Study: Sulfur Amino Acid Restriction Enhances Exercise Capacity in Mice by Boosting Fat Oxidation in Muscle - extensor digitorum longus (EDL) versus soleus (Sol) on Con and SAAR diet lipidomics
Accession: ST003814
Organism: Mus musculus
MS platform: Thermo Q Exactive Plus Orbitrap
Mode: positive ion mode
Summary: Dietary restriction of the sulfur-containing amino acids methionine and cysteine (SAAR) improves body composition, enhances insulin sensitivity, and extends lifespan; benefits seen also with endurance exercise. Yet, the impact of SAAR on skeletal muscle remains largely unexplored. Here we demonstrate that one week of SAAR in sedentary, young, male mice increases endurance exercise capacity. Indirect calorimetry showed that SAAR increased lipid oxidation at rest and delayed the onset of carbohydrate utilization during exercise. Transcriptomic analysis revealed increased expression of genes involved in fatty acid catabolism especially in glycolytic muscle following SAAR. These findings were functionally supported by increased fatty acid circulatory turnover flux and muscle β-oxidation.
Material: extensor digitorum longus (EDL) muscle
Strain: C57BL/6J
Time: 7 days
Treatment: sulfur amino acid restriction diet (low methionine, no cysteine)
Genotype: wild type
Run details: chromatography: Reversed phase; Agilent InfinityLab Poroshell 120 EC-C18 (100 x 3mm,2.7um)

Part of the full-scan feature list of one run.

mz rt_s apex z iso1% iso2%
410.274 413 8.9e5 - - -
886.500 413 8.9e5 - - -
649.399 413 8.5e5 - - -
440.337 413 7.7e5 - - -
265.216 414 2.4e6 - - -
335.221 414 2.0e6 - - -
272.128 414 1.6e6 - - -
444.331 414 1.2e6 - - -
426.321 414 1.2e6 - - -
632.400 414 1.1e6 - - -
303.195 414 1.1e6 - - -
686.395 414 8.0e5 - - -
351.253 414 7.5e5 - - -
750.427 414 6.6e5 - - -
532.348 416 1.9e6 - - -
311.200 416 1.3e6 - - -
283.226 416 9.5e5 - - -
514.374 416 6.4e5 - - -
780.474 416 5.8e5 - - -
620.400 416 5.3e5 - - -
503.341 416 4.5e5 - - -
648.395 417 2.0e6 - - -
606.384 417 1.5e6 - - -
267.112 417 8.3e5 - - -
794.453 417 7.0e5 - - -
526.374 417 5.7e5 - - -
664.427 417 5.5e5 - - -
944.506 417 5.1e5 - - -
942.527 417 4.3e5 - - -
824.464 417 4.0e5 - - -
304.299 418 1.7e6 - - -
460.326 418 1.3e6 - - -
736.448 418 5.0e5 - - -
255.159 418 4.8e5 - - -
382.331 418 4.1e5 - - -
636.395 420 7.2e5 - - -
454.352 420 6.0e5 - - -
355.247 420 6.0e5 - - -
778.458 420 5.6e5 - - -
378.248 420 5.4e5 - - -
882.469 420 4.1e5 - - -
928.511 420 4.0e5 - - -
337.104 421 2.5e6 - - -
277.216 421 1.4e6 - - -
383.279 421 1.2e6 - - -
500.358 421 1.1e6 - - -
456.368 421 1.0e6 - - -
474.342 421 9.2e5 - - -
482.384 421 6.8e5 - - -
368.315 421 6.7e5 - - -
852.495 421 4.6e5 - - -
646.416 421 4.3e5 - - -
764.479 421 4.3e5 - - -
478.280 421 4.2e5 - - -
734.432 421 4.2e5 - - -
410.326 421 4.2e5 - - -
586.395 421 3.9e5 - - -
720.453 421 3.9e5 - - -
618.421 421 3.8e5 - - -
578.390 421 3.7e5 - - -
614.426 421 3.4e5 - - -
458.181 423 9.7e5 - - -
732.546 423 6.7e5 - - -
870.469 423 6.5e5 - - -
518.369 423 5.2e5 - - -
369.263 424 6.7e5 - - -
570.348 424 5.0e5 - - -
558.400 424 4.7e5 - - -
480.316 424 4.2e5 - - -
388.305 424 3.9e5 - - -
451.273 424 3.7e5 - - -
375.206 425 2.3e6 - - -
389.185 425 1.7e6 - - -
574.358 425 1.6e6 1 27 -
376.211 425 9.6e5 - - -
253.195 425 9.4e5 - - -
468.368 425 7.3e5 - - -
298.346 425 5.6e5 - - -
544.384 425 5.5e5 - - -
762.463 425 4.7e5 - - -
271.205 427 2.5e6 1 18 -
301.179 427 1.7e6 - - -
271.169 427 1.6e6 - - -
259.169 427 1.0e6 - - -
267.122 427 5.0e5 - - -
449.250 427 3.5e5 - - -
322.237 428 1.8e6 - - -
315.135 428 1.7e6 - - -
281.174 428 1.4e6 - - -
370.295 428 9.7e5 - - -
465.245 428 4.8e5 - - -
960.501 428 3.8e5 - - -
363.252 428 3.7e5 - - -
669.345 428 3.4e5 - - -
396.347 430 1.6e6 - - -
261.221 430 9.5e5 - - -
325.273 430 3.7e5 - - -
343.190 431 1.9e6 - - -
370.331 431 1.4e6 1 22 -
342.300 431 9.0e5 - - -
